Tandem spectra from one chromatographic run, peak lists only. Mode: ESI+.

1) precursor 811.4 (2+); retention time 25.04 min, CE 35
736.8;100
680.2;46
737.5;25
788.5;23
722.9;20
1165.5;19
680.9;16
666.5;12
1222.4;9
793.9;8
1066.5;7
1164.3;7
1166.6;6
727.8;5

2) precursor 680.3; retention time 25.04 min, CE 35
648.1;100
523.2;26
465.1;15
630.2;14
491.2;10
522.1;7
644.0;7
612.3;6
464.1;5
509.1;5
662.1;4
604.3;3

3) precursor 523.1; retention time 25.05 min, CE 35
347.1;100
361.1;30

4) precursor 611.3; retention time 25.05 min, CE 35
450.2;100
399.3;90
449.2;76
398.2;69
579.4;47
397.2;44
448.2;20
438.2;12
366.2;12
195.2;11
196.1;11
369.2;9
367.3;8
437.1;8

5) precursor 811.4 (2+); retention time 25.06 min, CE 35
736.9;100
680.2;44
681.0;13
1165.5;13
666.5;13
788.3;12
722.7;11
1066.4;7
1164.5;6
789.1;6
794.1;6
1222.5;6
728.0;6
723.5;4

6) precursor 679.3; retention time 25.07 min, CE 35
647.2;100
522.1;31
464.2;17
490.2;14
629.1;11
508.1;6
643.1;6
611.2;6
401.1;5
603.1;4
315.3;3

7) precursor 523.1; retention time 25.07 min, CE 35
347.1;100
361.1;72

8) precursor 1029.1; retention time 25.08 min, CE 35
1001.0;100
1005.2;78
979.4;52
1002.5;50
995.9;42
1007.9;42
1009.6;34
992.9;34
999.9;28
1011.8;28
972.4;26
927.1;23
998.5;19
997.7;17

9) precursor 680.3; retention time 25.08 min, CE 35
648.2;100
523.2;24
630.2;16
465.1;13
644.0;9
491.3;8
522.2;6
464.2;5
509.0;5
612.1;5
662.3;4
604.2;4
620.1;4
490.3;4

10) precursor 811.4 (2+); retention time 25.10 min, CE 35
736.7;100
680.2;53
737.5;27
1165.5;19
722.9;18
681.0;17
788.3;15
666.2;12
793.6;12
1222.5;10
788.9;9
1066.5;9
1164.5;8
995.4;5

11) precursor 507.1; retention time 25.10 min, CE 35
331.1;100

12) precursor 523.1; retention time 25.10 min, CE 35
361.1;100
347.1;83

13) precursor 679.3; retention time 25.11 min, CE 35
647.1;100
522.0;33
464.1;19
490.3;15
629.0;15
508.0;9
611.2;7
643.3;6
619.1;6
603.2;6
401.1;5
661.1;4
587.3;3
413.3;3

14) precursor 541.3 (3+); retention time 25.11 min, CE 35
736.5;100
491.3;15
509.7;8
680.0;6
525.7;5

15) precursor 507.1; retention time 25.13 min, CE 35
331.1;100

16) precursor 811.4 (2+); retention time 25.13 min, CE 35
737.0;100
680.2;38
788.4;17
1165.6;16
736.3;14
680.9;14
722.8;13
793.7;10
666.2;9
1066.6;7
1164.6;7
1222.5;7
728.2;5
995.5;5

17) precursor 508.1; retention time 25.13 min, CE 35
332.1;100
331.1;67

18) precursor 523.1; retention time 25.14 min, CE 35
361.1;100
347.1;88

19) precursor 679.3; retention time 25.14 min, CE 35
647.2;100
522.1;38
464.2;19
629.2;16
490.1;15
619.2;8
611.3;8
508.1;8
643.0;7
661.1;7
587.2;6
395.3;4
401.2;4

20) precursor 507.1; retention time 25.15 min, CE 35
331.1;100

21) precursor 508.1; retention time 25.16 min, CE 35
332.1;100
331.1;50

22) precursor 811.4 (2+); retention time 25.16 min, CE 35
736.9;100
680.2;35
788.5;17
666.6;15
1165.6;12
722.7;10
681.0;8
728.1;8
793.6;7
1164.5;6
1222.5;6
1066.4;5
737.9;5
723.4;4

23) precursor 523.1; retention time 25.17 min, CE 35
347.1;100
361.1;63

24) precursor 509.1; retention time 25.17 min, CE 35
333.1;100
331.1;48
332.1;45

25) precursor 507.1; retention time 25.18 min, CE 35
331.1;100

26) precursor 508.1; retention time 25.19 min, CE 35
332.1;100
331.1;38

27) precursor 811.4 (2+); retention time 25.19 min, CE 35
736.9;100
680.4;53
788.4;19
1165.6;17
666.2;11
722.8;9
1164.7;8
794.0;7
1066.5;6
1222.6;5
728.0;5
1166.6;5
793.3;4
737.8;4

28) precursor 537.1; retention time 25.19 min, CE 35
361.1;100

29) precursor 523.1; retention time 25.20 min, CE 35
347.1;100
361.2;23

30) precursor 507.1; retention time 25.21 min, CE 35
331.1;100

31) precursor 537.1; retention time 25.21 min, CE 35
361.1;100

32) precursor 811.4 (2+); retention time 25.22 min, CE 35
736.8;100
680.4;68
737.4;36
788.5;25
666.2;18
1165.5;18
722.8;14
679.8;11
1164.6;9
728.2;9
793.5;9
1222.6;8
1166.5;7
1066.5;7

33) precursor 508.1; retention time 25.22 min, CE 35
332.1;100
331.1;39

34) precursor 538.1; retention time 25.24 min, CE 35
361.1;100
362.1;53

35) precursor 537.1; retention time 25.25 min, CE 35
361.1;100

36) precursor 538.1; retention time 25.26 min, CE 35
362.1;100
361.1;81

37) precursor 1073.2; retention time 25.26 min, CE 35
1040.6;100
1041.5;68
379.0;56
493.0;40

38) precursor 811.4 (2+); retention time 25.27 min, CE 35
736.8;100
680.2;44
788.5;21
737.5;20
1165.5;15
666.5;14
722.8;13
680.9;12
793.5;10
728.2;8
1164.5;7
1166.5;7
1066.6;6
1222.6;6

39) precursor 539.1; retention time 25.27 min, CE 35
363.1;100
362.1;57
361.1;45

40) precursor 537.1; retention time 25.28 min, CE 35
361.1;100

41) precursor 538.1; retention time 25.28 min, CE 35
361.1;100
362.1;57

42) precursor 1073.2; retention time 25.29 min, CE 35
834.2;100

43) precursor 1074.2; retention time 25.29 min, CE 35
591.6;100
470.2;36

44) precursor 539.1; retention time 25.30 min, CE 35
363.1;100
362.1;60
361.1;52

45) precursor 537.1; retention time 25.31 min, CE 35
361.1;100

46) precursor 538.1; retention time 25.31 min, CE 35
361.1;100
362.1;52

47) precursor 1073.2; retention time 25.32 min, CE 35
957.0;100

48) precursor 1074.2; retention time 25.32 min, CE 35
1030.3;100
627.8;54
753.2;35
852.3;26
621.9;24

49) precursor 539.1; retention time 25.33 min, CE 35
362.1;100
363.1;60
361.1;54

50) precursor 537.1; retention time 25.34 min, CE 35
361.1;100

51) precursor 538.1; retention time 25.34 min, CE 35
361.1;100
362.1;53

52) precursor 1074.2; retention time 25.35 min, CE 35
1061.8;100
541.1;65
1028.4;14

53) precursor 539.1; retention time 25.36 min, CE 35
362.1;100
363.2;55
361.2;50

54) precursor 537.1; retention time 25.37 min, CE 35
361.1;100

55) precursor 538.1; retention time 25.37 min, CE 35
361.1;100
362.1;83

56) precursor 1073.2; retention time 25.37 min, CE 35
554.9;100

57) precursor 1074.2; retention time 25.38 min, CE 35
1025.6;100
773.2;37
912.4;18

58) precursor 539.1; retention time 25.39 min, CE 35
363.1;100
362.1;70
361.1;51

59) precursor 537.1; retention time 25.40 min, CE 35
361.1;100

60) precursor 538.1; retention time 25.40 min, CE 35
361.1;100
362.1;55

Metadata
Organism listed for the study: Spinacia oleracea
MS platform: LTQ-FT (Thermo Fisher Scientific)
Sample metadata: tissue: leaf; cultivar: Kurohaminstarland; organism: Spinacia oleracea
Dataset: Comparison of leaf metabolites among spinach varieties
